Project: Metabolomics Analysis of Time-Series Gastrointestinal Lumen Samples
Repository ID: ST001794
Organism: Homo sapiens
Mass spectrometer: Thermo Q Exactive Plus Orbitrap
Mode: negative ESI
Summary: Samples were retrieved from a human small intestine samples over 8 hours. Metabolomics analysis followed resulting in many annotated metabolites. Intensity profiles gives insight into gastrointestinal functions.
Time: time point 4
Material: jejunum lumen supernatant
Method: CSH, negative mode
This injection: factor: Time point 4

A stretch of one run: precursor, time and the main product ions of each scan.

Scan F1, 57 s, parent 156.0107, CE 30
156.0107(100), 92.0488(43), 79.9795(5), 78.9717(4), 138.8774(1), 146.8572(1).

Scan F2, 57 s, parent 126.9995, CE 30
126.9027(100).

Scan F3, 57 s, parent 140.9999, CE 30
94.8214(100), 90.1636(87).

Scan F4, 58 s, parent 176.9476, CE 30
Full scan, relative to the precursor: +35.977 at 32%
156.9413(100), 176.9473(21), 94.9789(11), 158.9363(9), 76.9687(2).

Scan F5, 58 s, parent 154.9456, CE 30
154.9456(100), 72.9915(1).

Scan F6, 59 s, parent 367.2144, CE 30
367.2139(100), 96.9583(15), 292.8888(3), 203.2069(2), 325.2800(2), 266.1668(2), 81.9485(2).

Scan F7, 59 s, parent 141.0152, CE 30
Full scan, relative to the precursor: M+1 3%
141.0190(100), 113.1580(84), 116.1592(80), 76.6056(78), 79.7375(78), 112.9515(76), 103.5035(76), 101.3095(75), 137.4827(74).

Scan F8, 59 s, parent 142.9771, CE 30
142.9768(100), 118.9801(30), 111.0404(27), 98.0971(26).

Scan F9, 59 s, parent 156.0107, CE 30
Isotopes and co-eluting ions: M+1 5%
156.0107(100), 92.0488(48), 79.9794(4), 78.9716(2), 128.9422(1), 154.0981(1), 107.1212(1), 149.0176(1).

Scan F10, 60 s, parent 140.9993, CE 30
105.8550(100), 72.5832(85), 74.3978(83), 96.2690(76).

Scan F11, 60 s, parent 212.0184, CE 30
148.1114(100), 146.0956(50), 140.9997(36), 92.0489(31), 156.0106(21), 136.0418(19), 134.0266(5).

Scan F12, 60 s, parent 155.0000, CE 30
72.9914(100).

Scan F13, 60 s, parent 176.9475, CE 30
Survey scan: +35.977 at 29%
156.9413(100), 176.9477(15), 94.9788(10), 158.9368(9), 76.9683(2), 174.9533(1), 156.9627(1), 98.0211(1).

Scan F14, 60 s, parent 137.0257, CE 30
94.9790(100), 115.3311(13), 75.1488(10).

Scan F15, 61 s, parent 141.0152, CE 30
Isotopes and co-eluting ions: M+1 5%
120.0803(100), 123.6076(83).

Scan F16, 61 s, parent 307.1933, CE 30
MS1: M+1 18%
307.1934(100), 96.9584(29), 197.2419(3), 76.7967(1).

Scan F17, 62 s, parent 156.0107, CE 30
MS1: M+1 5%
156.0107(100), 92.0489(44), 78.9718(2), 79.9793(2), 138.9727(1).

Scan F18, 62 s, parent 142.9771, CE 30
142.9775(100), 123.6302(24).

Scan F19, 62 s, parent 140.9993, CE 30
92.1365(100), 85.1010(93), 104.5221(91), 112.2136(90), 126.3220(89), 88.9823(85).

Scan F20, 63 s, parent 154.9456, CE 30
154.9456(100), 72.9915(1).

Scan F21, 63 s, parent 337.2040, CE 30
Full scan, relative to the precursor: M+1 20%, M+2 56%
337.2038(100), 96.9584(17), 254.9051(12), 318.8857(2), 274.8794(2), 203.2063(1), 122.9742(1), 194.9381(1).

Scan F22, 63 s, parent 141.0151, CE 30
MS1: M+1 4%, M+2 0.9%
84.9002(100), 92.0575(81).

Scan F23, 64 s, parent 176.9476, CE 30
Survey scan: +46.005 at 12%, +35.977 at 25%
156.9413(100), 176.9474(19), 158.9367(11), 94.9790(8).

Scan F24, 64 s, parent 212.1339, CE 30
148.1114(100), 146.0956(45), 140.9998(37), 92.0488(33), 136.0420(24), 156.0108(19), 134.0264(5).

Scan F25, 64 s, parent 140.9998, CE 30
72.6239(100), 91.1143(99), 98.2745(90), 88.5603(88).

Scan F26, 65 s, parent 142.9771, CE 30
142.9773(100), 116.2087(56), 88.4173(45).

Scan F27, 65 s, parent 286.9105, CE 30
232.9232(100), 214.9120(3), 202.4648(3), 202.4832(2), 280.0725(2), 261.4162(2), 113.1989(2), 134.5482(2).

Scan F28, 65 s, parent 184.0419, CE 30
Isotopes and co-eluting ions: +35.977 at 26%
184.0419(100), 166.0308(7), 94.9790(2), 76.9680(2), 72.9936(2).

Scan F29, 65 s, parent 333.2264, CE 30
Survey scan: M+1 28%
314.8712(100), 182.9436(44).

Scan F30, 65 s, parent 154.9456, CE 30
154.9456(100).

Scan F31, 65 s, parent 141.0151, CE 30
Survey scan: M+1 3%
135.1765(100), 79.0293(90), 122.0993(88), 102.9215(85), 84.9966(84), 131.1169(83), 90.8753(83), 97.1079(81), 130.1558(76), 120.0417(75), 73.0951(72).

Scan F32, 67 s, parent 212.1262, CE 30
148.1114(100), 146.0956(50), 140.9999(34), 92.0489(32), 136.0419(23), 156.0107(20), 212.1223(11).

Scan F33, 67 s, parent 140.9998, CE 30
129.0869(100), 102.8544(88), 102.0373(87).

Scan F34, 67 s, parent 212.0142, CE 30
148.1114(100), 146.0956(46), 140.9996(33), 92.0487(32), 136.0420(23), 156.0108(20), 212.0112(7), 134.0265(6).

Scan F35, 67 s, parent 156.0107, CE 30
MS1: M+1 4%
156.0107(100), 92.0488(43), 78.9716(2), 79.9795(2), 146.9926(1).

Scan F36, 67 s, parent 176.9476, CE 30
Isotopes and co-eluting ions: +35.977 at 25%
156.9413(100), 176.9473(18), 94.9788(10), 158.9372(9), 121.0754(1).

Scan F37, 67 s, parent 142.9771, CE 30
143.0236(100), 142.9769(49), 143.0341(18), 143.1049(15).

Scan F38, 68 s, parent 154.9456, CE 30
154.9456(100), 72.9911(1), 126.1272(1), 136.8483(1).

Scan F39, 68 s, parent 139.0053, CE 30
96.9583(100), 139.0056(37), 113.1721(7), 99.3608(7), 73.5844(6).

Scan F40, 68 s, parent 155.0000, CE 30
72.9913(100), 83.0720(53), 122.9606(51).

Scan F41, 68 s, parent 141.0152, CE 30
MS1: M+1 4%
82.5312(100), 77.3252(96), 91.6260(93), 91.5052(81), 92.4409(80).

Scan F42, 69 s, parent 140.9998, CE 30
103.2172(100), 138.5415(96).

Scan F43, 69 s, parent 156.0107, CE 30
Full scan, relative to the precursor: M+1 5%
156.0107(100), 92.0488(45), 79.9793(4), 78.9718(1), 99.0699(1).

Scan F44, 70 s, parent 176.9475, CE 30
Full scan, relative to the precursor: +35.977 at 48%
156.9413(100), 176.9476(20), 158.9369(10), 94.9789(8), 174.9529(1), 86.8738(1).

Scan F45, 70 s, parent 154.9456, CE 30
154.9456(100), 154.9859(1).

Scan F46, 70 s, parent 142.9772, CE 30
142.9769(100), 130.9359(46), 134.7954(45), 112.3989(43).

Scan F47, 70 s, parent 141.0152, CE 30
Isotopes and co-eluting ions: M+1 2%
141.0191(100), 103.0891(55).

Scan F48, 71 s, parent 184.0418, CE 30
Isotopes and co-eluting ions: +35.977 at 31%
184.0418(100), 166.0310(8), 76.9682(6), 94.9789(3).

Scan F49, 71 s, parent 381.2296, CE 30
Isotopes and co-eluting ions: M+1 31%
381.2297(100), 96.9584(15), 217.0015(1), 79.9554(1), 265.8048(1), 218.1457(1), 160.9212(1).

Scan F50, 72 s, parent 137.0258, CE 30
94.9787(100), 76.9681(12), 82.7709(11), 73.3695(9), 95.2141(9), 83.7580(8).

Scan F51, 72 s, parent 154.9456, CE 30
154.9456(100), 76.9689(1), 72.9918(1).

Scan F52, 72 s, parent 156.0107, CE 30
156.0107(100), 92.0489(45), 79.9794(2), 78.9717(1), 81.8669(1).

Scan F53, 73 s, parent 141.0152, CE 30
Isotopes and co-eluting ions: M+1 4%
85.0955(100), 86.7693(91), 89.2135(88).

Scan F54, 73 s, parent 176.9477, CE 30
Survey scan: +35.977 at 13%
156.9413(100), 176.9475(19), 94.9789(11), 158.9374(10), 174.9525(1), 140.0252(1).

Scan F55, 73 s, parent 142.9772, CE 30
142.9771(100), 86.9519(43), 134.0889(41), 73.0249(38).

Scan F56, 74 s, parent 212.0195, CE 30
148.1114(100), 146.0956(46), 140.9997(32), 92.0488(31), 156.0107(24), 136.0420(24), 134.0265(6).

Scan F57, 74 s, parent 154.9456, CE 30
154.9456(100), 72.9912(2), 76.9686(1), 92.0490(1), 91.8814(1).

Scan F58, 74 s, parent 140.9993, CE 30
116.4366(100), 75.0521(97), 132.0402(92), 97.7713(92), 80.3820(87), 91.4722(82).

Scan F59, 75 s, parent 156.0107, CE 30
156.0107(100), 92.0488(48), 79.9793(4), 78.9716(3), 75.0902(1).

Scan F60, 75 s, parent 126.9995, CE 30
87.4110(100).

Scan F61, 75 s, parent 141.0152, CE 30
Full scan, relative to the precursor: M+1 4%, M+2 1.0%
141.0185(100), 100.8909(94), 81.0865(93), 90.1076(81), 105.0752(79), 72.0355(75), 131.1210(75), 106.0039(74), 115.9525(73), 89.8721(71), 108.8613(70), 128.9118(70), 136.9634(68), 117.0313(67), 77.0760(66).

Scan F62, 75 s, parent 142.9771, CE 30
142.9771(100), 126.3997(49), 73.7749(42).

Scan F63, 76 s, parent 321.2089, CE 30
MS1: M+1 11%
321.2087(100), 96.9583(25), 107.0654(1), 306.3399(1), 109.1317(1), 304.2095(1), 245.3049(1), 191.1878(1).

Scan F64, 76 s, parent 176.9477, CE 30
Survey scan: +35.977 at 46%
156.9412(100), 176.9472(18), 94.9788(13), 158.9364(10), 76.9686(1).

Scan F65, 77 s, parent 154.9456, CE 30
154.9456(100), 72.9911(1), 77.0043(1), 114.9244(1).

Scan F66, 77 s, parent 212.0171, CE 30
148.1114(100), 146.0956(47), 140.9996(31), 92.0488(31), 136.0421(25), 156.0109(21).

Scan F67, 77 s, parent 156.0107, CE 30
156.0107(100), 92.0489(48), 78.9716(4), 79.9794(2).

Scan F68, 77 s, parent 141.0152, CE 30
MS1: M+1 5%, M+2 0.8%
91.0354(100), 127.1717(96), 127.0729(95), 121.9560(93), 78.0161(87), 78.0782(87), 73.0811(86), 78.9201(86), 134.9635(86), 115.8668(83).

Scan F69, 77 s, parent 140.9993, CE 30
80.7170(100), 94.4619(88).

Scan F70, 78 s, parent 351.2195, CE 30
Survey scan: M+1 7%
351.2192(100), 96.9584(16), 203.2137(1), 283.3349(1), 76.0468(1).

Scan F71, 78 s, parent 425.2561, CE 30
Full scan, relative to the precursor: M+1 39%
425.2556(100), 96.9582(17), 154.1074(2).

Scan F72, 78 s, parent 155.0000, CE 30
72.9914(100).

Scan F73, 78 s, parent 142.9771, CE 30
142.9771(100), 133.0510(49).

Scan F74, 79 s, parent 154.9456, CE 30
154.9456(100), 72.9914(1), 139.1769(1).
